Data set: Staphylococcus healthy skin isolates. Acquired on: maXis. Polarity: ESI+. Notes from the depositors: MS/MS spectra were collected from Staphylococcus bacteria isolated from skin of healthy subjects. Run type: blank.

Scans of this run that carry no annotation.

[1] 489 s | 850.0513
251.919(116)|271.928(100)|317.929(120)|431.948(154)|479.332(103)|
563.958(100)|655.949(93)|655.994(105)|808.007(1000)|809.004(168)

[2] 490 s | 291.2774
263.239(69)|289.262(194)|291.278(1000)

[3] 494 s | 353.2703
91.026(678)|109.101(887)|127.147(855)|133.100(742)|145.110(790)|
175.139(839)|285.004(516)|295.277(1000)|351.261(565)|351.303(984)

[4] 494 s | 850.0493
451.949(67)|563.962(67)|655.873(59)|675.984(196)|676.985(71)|
695.984(74)|808.004(1000)|808.953(115)|809.017(153)|850.046(401)

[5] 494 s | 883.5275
198.970(136)|219.097(173)|259.184(136)|261.193(147)|301.126(144)|
421.222(134)|843.997(215)|881.500(186)|881.547(136)|883.528(1000)

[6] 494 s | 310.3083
112.123(101)|114.095(112)|213.203(33)|270.277(66)|275.268(85)|
307.946(41)|310.310(1000)

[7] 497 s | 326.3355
137.132(160)|237.104(202)|267.276(601)|285.211(160)|285.276(1000)|
286.277(277)|303.281(197)|304.289(239)|324.327(160)|326.339(941)

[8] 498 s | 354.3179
118.917(312)|147.079(451)|199.111(426)|235.233(475)|268.270(303)|
301.234(565)|332.309(541)|352.241(410)|352.351(1000)|354.315(820)

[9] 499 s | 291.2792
86.024(51)|123.095(118)|289.235(52)|291.278(1000)

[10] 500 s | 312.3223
118.049(172)|139.103(121)|240.172(121)|268.271(86)|270.273(96)|
291.030(107)|310.317(214)|312.321(1000)

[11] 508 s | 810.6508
249.061(171)|305.132(242)|306.130(111)|361.190(509)|362.194(137)|
417.253(373)|418.253(135)|473.316(1000)|474.276(59)|474.317(143)

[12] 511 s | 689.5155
131.080(28)|163.970(46)|309.146(41)|355.304(38)|359.054(39)|
360.325(31)|373.113(38)|452.269(28)|687.455(31)|689.514(1000)

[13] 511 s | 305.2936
110.084(108)|154.080(151)|278.194(60)|303.271(192)|305.295(1000)

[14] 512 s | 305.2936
164.126(92)|303.276(31)|305.292(1000)

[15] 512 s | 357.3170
162.896(97)|162.910(127)|193.100(197)|267.247(103)|273.227(115)|
340.275(88)|341.313(236)|355.282(412)|355.315(249)|357.313(1000)

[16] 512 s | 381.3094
123.118(167)|221.142(279)|226.165(212)|241.049(171)|275.281(175)|
281.251(197)|340.345(208)|364.365(227)|379.253(249)|381.312(1000)

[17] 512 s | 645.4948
175.134(1000)|197.122(710)|208.090(696)|251.151(985)|263.261(696)|
337.185(855)|367.281(768)|418.257(812)|454.934(841)|507.296(696)

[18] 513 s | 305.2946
109.100(56)|123.075(70)|151.102(110)|262.823(48)|303.303(66)|
305.297(1000)

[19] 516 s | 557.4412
123.121(237)|249.251(140)|272.234(130)|287.011(176)|301.291(180)|
381.776(187)|405.748(126)|501.953(230)|539.463(140)|557.439(1000)

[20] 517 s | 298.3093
103.982(630)|223.153(1000)

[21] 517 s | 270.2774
269.208(146)|269.285(85)|270.232(186)|270.274(1000)

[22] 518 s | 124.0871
106.075(52)|124.087(1000)

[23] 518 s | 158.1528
79.048(314)|158.155(1000)

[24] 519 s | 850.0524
236.957(58)|563.966(96)|580.403(52)|635.958(61)|675.973(120)|
807.905(169)|808.000(1000)|809.002(201)|809.998(128)|850.048(320)

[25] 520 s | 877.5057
163.111(312)|321.134(332)|415.169(442)|471.242(269)|599.322(449)|
653.262(490)|709.326(1000)|710.315(449)|765.384(485)|766.393(286)

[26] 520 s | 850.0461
87.029(92)|227.925(82)|431.944(86)|543.978(158)|675.987(224)|
807.856(96)|807.887(88)|807.997(1000)|809.004(510)|850.050(504)

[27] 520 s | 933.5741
163.110(489)|321.136(645)|377.195(663)|471.236(406)|487.194(637)|
709.322(679)|710.325(423)|765.386(1000)|766.395(471)|821.447(581)

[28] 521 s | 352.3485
95.083(1000)|97.060(434)|107.089(395)|111.114(671)|114.088(664)|
128.105(460)|139.108(454)|151.145(421)|184.160(526)|335.318(717)

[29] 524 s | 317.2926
80.527(54)|123.090(179)|317.295(1000)

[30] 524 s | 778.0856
236.952(165)|243.933(140)|245.943(132)|360.928(160)|375.033(157)|
476.183(125)|693.917(175)|693.987(1000)|694.945(182)|736.049(299)

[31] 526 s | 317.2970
169.107(161)|226.040(112)|277.259(112)|302.271(127)|317.295(1000)

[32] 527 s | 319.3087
101.058(20)|159.038(102)|317.294(262)|319.310(1000)

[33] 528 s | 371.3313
97.104(152)|123.113(233)|147.057(143)|154.158(149)|189.142(254)|
271.046(131)|287.017(140)|331.319(198)|369.315(254)|371.333(1000)

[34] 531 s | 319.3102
216.111(118)|304.293(72)|314.816(68)|317.121(172)|317.230(72)|
317.276(92)|317.299(85)|319.308(1000)

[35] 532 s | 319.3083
204.045(75)|223.143(63)|236.209(71)|265.184(49)|317.264(45)|
317.291(166)|319.309(1000)

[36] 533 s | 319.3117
151.120(41)|165.118(41)|304.228(19)|304.289(34)|319.309(1000)

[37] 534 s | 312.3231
167.143(861)|184.154(646)|257.153(661)|270.236(477)|294.318(1000)|
310.324(723)

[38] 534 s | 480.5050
91.056(39)|151.146(45)|220.174(34)|225.148(36)|256.241(31)|
257.260(31)|284.262(31)|409.390(38)|463.438(34)|480.508(1000)

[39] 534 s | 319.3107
123.093(73)|302.217(137)|317.256(30)|319.310(1000)

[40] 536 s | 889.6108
177.130(197)|178.134(40)|233.189(1000)|234.160(49)|234.192(214)|
259.167(71)|721.366(43)|872.621(46)

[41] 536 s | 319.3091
224.070(1000)|232.126(288)|304.285(813)|315.915(339)|317.098(559)

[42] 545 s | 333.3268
123.074(230)|123.092(246)|241.244(53)|263.267(75)|290.814(168)|
318.308(103)|331.285(112)|331.316(125)|331.776(87)|333.322(1000)

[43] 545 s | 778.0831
285.009(495)|299.060(682)|355.070(718)|356.069(625)|357.065(301)|
371.097(1000)|372.102(436)|373.101(326)|445.115(532)|693.993(607)

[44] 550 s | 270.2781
137.133(707)|225.086(1000)|229.182(951)

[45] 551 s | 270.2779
269.008(32)|269.212(117)|270.143(85)|270.215(64)|270.274(1000)

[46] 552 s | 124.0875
123.091(136)|124.084(1000)|124.319(29)

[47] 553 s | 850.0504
223.060(212)|285.009(99)|299.933(91)|300.065(109)|355.055(119)|
356.057(91)|543.960(197)|808.006(1000)|809.010(124)|850.043(471)

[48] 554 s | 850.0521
349.988(82)|357.048(74)|371.105(90)|389.939(88)|675.962(98)|
807.994(1000)|808.085(94)|809.009(283)|809.996(85)|850.048(241)

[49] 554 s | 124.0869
123.085(91)|124.030(108)|124.058(110)|124.087(1000)

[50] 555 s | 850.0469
175.140(91)|299.062(80)|449.962(77)|543.953(170)|675.999(229)|
685.427(74)|807.996(1000)|808.996(219)|810.004(103)|850.054(495)

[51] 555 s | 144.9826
121.950(299)|121.967(907)|122.050(52)|144.980(1000)

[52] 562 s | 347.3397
83.876(24)|95.094(77)|110.086(144)|123.092(54)|345.171(49)|
345.331(349)|347.344(1000)

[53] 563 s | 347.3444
123.095(358)|272.046(132)|311.020(196)|315.091(85)|332.326(247)|
345.327(1000)

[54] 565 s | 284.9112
173.098(229)|238.874(211)|246.910(175)|261.857(148)|261.898(1000)|
262.892(139)|279.905(399)|281.855(273)|283.128(175)|283.207(184)

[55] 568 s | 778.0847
228.903(109)|297.933(105)|325.035(115)|350.981(115)|358.945(118)|
541.968(128)|693.990(1000)|694.989(534)|697.002(109)|736.032(456)

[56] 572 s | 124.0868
123.095(314)|124.040(104)|124.086(1000)

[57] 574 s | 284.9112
147.031(241)|202.803(225)|202.869(273)|233.894(293)|239.881(241)|
243.880(297)|261.892(1000)|262.892(285)|279.908(606)|281.889(245)

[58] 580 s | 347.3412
162.059(110)|197.126(183)|256.924(72)|296.908(145)|347.338(1000)

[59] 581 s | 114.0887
94.790(53)|101.513(263)|114.090(1000)

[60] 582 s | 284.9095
116.070(197)|174.859(161)|232.903(121)|233.899(408)|238.880(127)|
261.897(1000)|262.974(237)|263.884(448)|279.908(479)|281.900(177)
